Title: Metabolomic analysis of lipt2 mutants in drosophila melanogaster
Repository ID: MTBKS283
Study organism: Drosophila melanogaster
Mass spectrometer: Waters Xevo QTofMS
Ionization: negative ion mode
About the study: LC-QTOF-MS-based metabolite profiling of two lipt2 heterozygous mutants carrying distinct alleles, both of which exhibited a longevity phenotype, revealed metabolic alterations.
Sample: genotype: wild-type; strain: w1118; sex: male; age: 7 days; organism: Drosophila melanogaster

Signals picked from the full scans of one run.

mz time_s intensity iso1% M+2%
439.353 881 3.9e1 - -
241.217 882 2.2e2 14 -
580.357 882 1.9e1 - -
279.231 883 4.3e3 22 -
452.277 883 3.5e2 29 -
281.245 883 1.5e2 - -
611.505 883 2.2e1 - -
478.292 884 1.4e2 36 -
248.974 884 3.0e1 - -
511.475 885 6.1e2 36 -
301.237 885 2.4e2 - -
323.220 885 1.3e2 - -
132.942 885 5.8e1 - -
115.921 885 1.8e1 - -
255.231 886 1.2e4 - -
256.238 886 2.1e3 - -
230.868 886 6.9e1 - -
533.458 886 6.4e1 - -
102.933 886 5.6e1 - -
403.268 886 2.9e1 - -
659.505 886 2.7e1 - -
281.247 887 2.8e3 22 -
537.489 887 1.6e2 - -
677.402 888 3.1e1 - -
389.289 888 2.8e1 - -
269.247 889 3.2e2 20 -
391.290 890 6.5e1 - -
653.395 890 6.5e1 - -
377.271 890 5.8e1 - -
679.407 891 4.4e1 - -
297.243 891 1.9e1 - -
285.278 892 1.6e2 - -
231.872 892 2.6e1 - -
201.861 892 1.9e1 - -
283.263 892 1.1e4 17 -
100.932 892 1.5e3 13 4
567.537 892 8.4e2 42 -
329.270 892 2.7e2 - -
743.600 892 1.7e2 46 -
351.252 892 1.3e2 - -
319.243 892 8.2e1 - -
98.939 892 7.8e1 - -
128.949 892 7.4e1 - -
615.542 892 6.6e1 - -
161.914 892 2.0e1 - -
131.151 892 2.0e1 - -
309.279 893 8.4e1 - -
592.286 893 3.5e1 - -
197.003 893 2.0e1 - -
788.525 894 1.6e2 - -
775.516 894 2.8e1 - -
520.359 894 2.3e1 - -
801.539 895 5.3e2 50 15
459.328 895 4.9e2 35 -
505.334 895 1.2e2 - -
741.522 895 1.1e2 32 -
519.348 895 7.5e1 - -
777.490 895 7.5e1 - -
280.235 896 2.1e1 - -
778.473 897 2.7e2 - -
829.490 897 5.1e1 - -
405.303 897 2.4e1 - -
311.295 899 2.5e2 - -
855.505 899 1.1e2 - -
807.515 899 4.3e1 - -
803.554 900 4.6e2 45 -
789.537 900 4.0e2 48 -
780.486 900 2.5e2 57 -
875.485 900 1.7e2 65 -
779.503 900 8.5e1 - -
248.972 900 2.3e1 - -
717.473 901 1.1e2 - -
465.337 901 3.6e1 - -
829.561 901 3.2e1 - -
832.506 902 1.1e2 - -
815.552 902 4.8e1 - -
284.265 902 4.5e1 - -
459.328 902 1.1e2 - -
91.002 903 1.7e1 - -
857.521 904 2.3e2 58 16
869.423 904 2.9e1 - -
769.505 904 2.8e2 49 -
782.505 904 1.4e2 52 -
227.199 904 1.9e1 - -
591.280 905 4.6e2 51 17
807.501 905 1.1e2 - -
732.478 905 2.4e1 - -
589.279 905 2.4e1 - -
833.520 906 2.7e2 46 -
719.490 906 1.2e2 43 -
758.503 907 1.2e2 50 -
231.868 908 7.1e1 - -
161.913 908 6.1e1 - -
202.858 908 2.1e1 - -
230.868 909 3.2e2 - -
200.857 909 3.1e2 - -
201.856 909 7.4e1 - -
339.327 909 5.1e1 - -
198.860 909 3.1e1 - -
232.870 909 3.1e1 - -
745.503 909 4.9e2 46 -
784.524 909 8.8e1 - -
771.517 910 7.3e2 45 -
859.537 910 2.0e2 53 21
784.515 910 1.4e2 - -
128.947 910 9.8e1 - -
522.324 910 9.3e1 40 -
497.300 910 8.0e1 - -
131.148 910 2.5e1 - -
786.523 910 2.4e1 - -
461.340 910 2.4e1 - -
100.932 911 2.1e3 13 5
130.942 911 1.7e3 13 4
459.326 911 3.5e2 - -
98.938 911 1.2e2 - -
199.170 911 9.8e1 - -
479.351 911 9.3e1 - -
699.481 911 6.9e1 - -
505.334 911 6.2e1 - -
451.355 911 5.5e1 - -
89.023 911 4.5e1 - -
461.329 911 3.0e1 - -
61.986 911 2.3e1 - -
115.920 911 2.2e1 - -
200.860 912 3.1e1 - -
831.441 912 2.6e1 - -
248.962 913 2.9e1 - -
832.422 913 1.8e1 - -
541.421 913 3.0e1 - -
542.416 914 2.3e1 - -
721.500 914 1.9e1 - -
861.548 916 3.3e1 - -
279.232 916 6.3e1 - -
479.361 916 6.2e1 - -
773.532 916 2.2e1 - -
786.529 917 1.6e2 48 -
132.938 917 2.1e1 - -
180.972 917 1.7e1 - -
284.269 918 4.2e1 - -
119.034 918 3.5e1 - -
142.020 918 3.2e1 - -
99.004 918 1.6e1 - -
491.359 919 2.9e1 - -
631.496 919 2.4e1 - -
567.431 919 1.7e1 - -
722.491 920 3.6e1 - -
256.235 920 3.5e1 - -
507.349 920 7.6e1 - -
199.168 920 4.3e1 - -
699.490 921 2.6e1 - -
762.536 922 9.6e1 - -
749.515 922 5.1e1 - -
508.368 922 2.6e1 - -
700.482 922 1.9e1 - -
736.499 923 1.2e2 - -
661.464 923 4.5e1 - -
824.555 923 3.6e1 - -
543.423 923 6.7e1 - -
529.415 923 4.4e1 - -
460.332 924 1.8e1 - -
686.479 925 2.4e2 48 -
788.545 925 2.3e2 49 -
774.533 925 1.8e2 41 -
754.465 925 2.7e1 - -
491.352 926 2.0e1 - -
842.522 926 1.9e1 - -
199.172 927 4.2e1 - -
128.009 927 1.6e1 - -
712.497 928 4.6e2 41 -
800.549 928 2.0e2 - -
814.563 928 2.0e2 51 -
802.547 928 2.8e1 - -
868.541 928 2.5e1 - -
700.490 932 1.7e1 - -
738.511 932 8.6e2 44 11
840.578 932 2.3e2 54 13
826.565 932 1.7e2 62 -
100.934 935 3.0e2 - -
130.944 935 2.1e2 13 -
523.439 935 1.8e2 - -
790.570 937 8.8e1 - -
89.022 937 3.2e1 - -
99.006 937 2.1e1 - -
688.492 937 2.3e2 44 -
790.560 937 1.4e2 - -
776.549 937 1.2e2 51 16
199.169 937 3.4e1 - -
557.454 939 2.8e1 - -
558.456 939 1.7e1 - -
714.512 941 3.3e2 48 11
782.503 941 2.6e1 - -
870.552 941 2.3e1 - -
281.248 941 1.7e1 - -
816.581 941 1.6e2 45 16
802.563 941 1.6e2 45 -
142.021 942 2.3e1 - -
256.241 944 1.9e1 - -
740.528 944 5.2e2 42 -
828.574 944 8.6e1 52 -
842.601 945 8.2e1 62 -
256.233 948 3.0e1 - -
199.171 948 5.2e1 - -
669.528 949 2.0e1 - -
128.003 949 2.0e1 - -
697.528 950 3.9e1 72 -
459.331 951 3.3e1 - -
284.272 951 3.6e1 - -
101.933 952 3.1e1 - -
248.958 952 2.6e1 - -
131.944 952 2.3e1 - -
699.498 952 1.8e1 - -
89.025 954 3.5e1 - -
505.341 954 1.8e1 - -
113.990 954 1.6e1 - -
255.232 955 1.2e2 - -
717.531 955 5.7e1 - -
142.018 955 3.9e1 - -
279.230 957 5.4e1 - -
818.600 957 3.7e1 77 -
804.573 957 3.5e1 56 -
742.541 959 1.2e2 55 -
209.002 959 2.6e1 - -
119.035 960 3.9e1 - -
810.520 960 2.4e1 - -
197.005 960 1.8e1 - -
711.539 961 3.4e1 - -
830.602 961 2.5e1 - -
611.499 962 3.4e1 - -
91.004 962 2.0e1 - -
284.267 964 5.0e1 - -
459.331 964 3.6e1 - -
223.022 965 1.8e1 - -
316.954 965 1.7e1 - -
280.233 965 1.7e1 - -
256.239 966 3.5e1 - -
651.521 967 2.2e1 - -
280.240 968 1.7e1 - -
284.269 969 5.1e1 - -
131.944 969 3.6e1 - -
101.935 969 3.5e1 - -
128.943 970 2.1e1 - -
142.021 971 3.5e1 - -
248.965 971 2.9e1 - -
130.944 972 2.5e2 - -
663.521 972 2.1e1 - -
197.006 972 1.8e1 - -
180.974 973 2.4e1 - -
459.325 976 3.0e1 - -
234.984 976 1.9e1 - -
131.943 979 3.0e1 - -
728.559 980 2.2e1 - -
113.992 980 1.7e1 - -
316.954 981 1.7e1 - -
256.240 983 3.7e1 - -
142.022 983 3.7e1 - -
128.946 983 1.7e1 - -
281.250 984 4.2e1 - -
256.236 984 3.7e1 - -
99.007 986 3.1e1 - -
283.265 988 2.2e2 22 -
255.234 988 1.9e2 - -
113.989 988 2.1e1 - -
279.235 989 7.6e1 - -
459.319 989 2.5e1 - -
128.951 992 2.4e1 - -
102.956 992 2.3e1 - -
302.975 992 1.8e1 - -
112.986 993 3.8e2 - -
234.986 993 2.0e1 - -
180.974 995 2.1e1 - -
131.943 996 2.6e1 - -
256.239 997 3.3e1 - -
279.234 997 7.8e1 - -
113.987 999 1.8e1 - -
89.025 1000 3.3e1 - -
459.324 1000 2.6e1 35 -
119.036 1000 5.7e1 - -
131.947 1000 3.5e1 - -
116.969 1001 1.6e1 - -
127.002 1002 1.5e3 5 -
59.015 1002 4.3e2 4 -
100.934 1002 3.3e2 - -
276.992 1002 1.0e2 - -
455.019 1002 9.1e1 - -
143.026 1002 7.1e1 - -
441.001 1002 5.4e1 - -
101.934 1002 4.4e1 - -
125.043 1002 4.2e1 - -
523.008 1002 3.3e1 - -
344.979 1002 3.1e1 - -
127.209 1002 3.1e1 - -
590.998 1002 2.1e1 - -
576.992 1002 1.6e1 - -
141.017 1002 4.5e3 - -
223.021 1002 4.3e2 7 -
305.025 1002 3.7e2 - -
291.010 1002 2.4e2 - -
142.023 1002 2.3e2 - -
387.028 1002 2.1e2 - -
209.005 1002 1.5e2 - -
158.991 1003 3.4e1 - -
156.993 1004 3.5e2 - -
142.976 1004 8.0e1 - -
299.006 1005 1.1e2 - -
201.026 1005 1.0e2 - -
299.009 1006 7.9e1 - -
284.989 1006 5.3e1 - -
187.009 1006 4.2e1 - -
314.982 1006 2.1e1 - -
217.004 1007 1.6e3 - -
202.989 1007 6.9e2 7 -
374.995 1007 2.8e2 - -
360.978 1007 2.0e2 - -
188.973 1007 1.9e2 - -
532.983 1007 6.4e1 - -
359.020 1007 2.1e1 - -
346.963 1007 6.8e1 - -
518.967 1007 5.8e1 - -
220.997 1007 4.7e1 - -
690.964 1007 2.1e1 - -
174.957 1008 3.3e1 - -
231.980 1010 3.6e2 - -
217.966 1010 1.5e2 - -
173.974 1010 7.1e1 - -
313.982 1010 1.6e1 - -
244.965 1011 5.9e1 - -
203.949 1011 5.4e1 - -
159.958 1011 4.4e1 - -
189.933 1011 1.7e1 - -
124.959 1013 3.7e1 - -
212.940 1014 3.5e1 - -
184.961 1014 9.6e1 - -
226.955 1014 8.4e1 - -
228.954 1014 5.9e1 - -
168.950 1014 5.4e1 - -
154.934 1014 4.5e1 - -
356.890 1014 2.9e1 - -
214.936 1014 2.7e1 - -
322.976 1014 2.4e1 - -
110.945 1014 1.9e1 - -
354.882 1014 1.9e1 - -
126.955 1014 1.8e1 - -
196.984 1014 1.6e1 - -
119.036 1014 1.6e1 - -
240.971 1015 3.5e2 8 66
244.967 1015 1.4e2 11 -
182.967 1015 1.4e2 - -
226.957 1015 7.8e1 - -
186.960 1015 7.0e1 - -
230.953 1015 3.9e1 - -
170.947 1015 3.7e1 - -
368.887 1015 2.9e1 - -
174.958 1015 2.3e1 - -
172.943 1015 2.2e1 - -
198.923 1016 2.9e1 - -
172.946 1016 2.2e1 - -
156.929 1016 2.1e1 - -
134.866 1018 1.6e1 - -
112.990 1023 3.4e1 - -
156.991 1037 3.0e1 - -
188.978 1039 1.8e1 - -
142.977 1047 1.8e1 - -
217.006 1049 6.7e1 - -
217.003 1065 7.1e1 - -
118.921 1070 1.7e1 - -
156.991 1082 4.6e1 - -
119.036 1086 2.5e1 - -
217.003 1089 9.2e1 - -
142.974 1093 1.7e1 - -
127.000 1094 4.9e1 - -
202.987 1098 3.2e1 - -
217.006 1102 7.6e1 - -
156.992 1102 3.7e1 - -
112.988 1106 2.0e1 - -
119.034 1107 2.3e1 - -
240.973 1107 1.8e1 - -
156.989 1111 4.5e1 - -
202.987 1112 3.1e1 - -
118.918 1112 1.6e1 - -
217.006 1116 7.0e1 - -
119.037 1116 2.5e1 - -
112.986 1123 2.2e1 - -
217.003 1130 8.0e1 - -
240.969 1134 1.8e1 - -
202.992 1137 3.2e1 - -
156.993 1140 4.4e1 - -
119.037 1142 2.2e1 - -
156.990 1149 4.8e1 - -
240.975 1157 1.6e1 - -
202.988 1158 3.5e1 - -
188.969 1160 1.6e1 - -
142.980 1168 2.0e1 - -
156.991 1173 4.8e1 - -
240.971 1173 1.7e1 - -
119.035 1174 2.3e1 - -
202.988 1175 3.1e1 - -
112.985 1176 2.4e1 - -
118.920 1183 1.8e1 - -
142.976 1192 1.8e1 - -
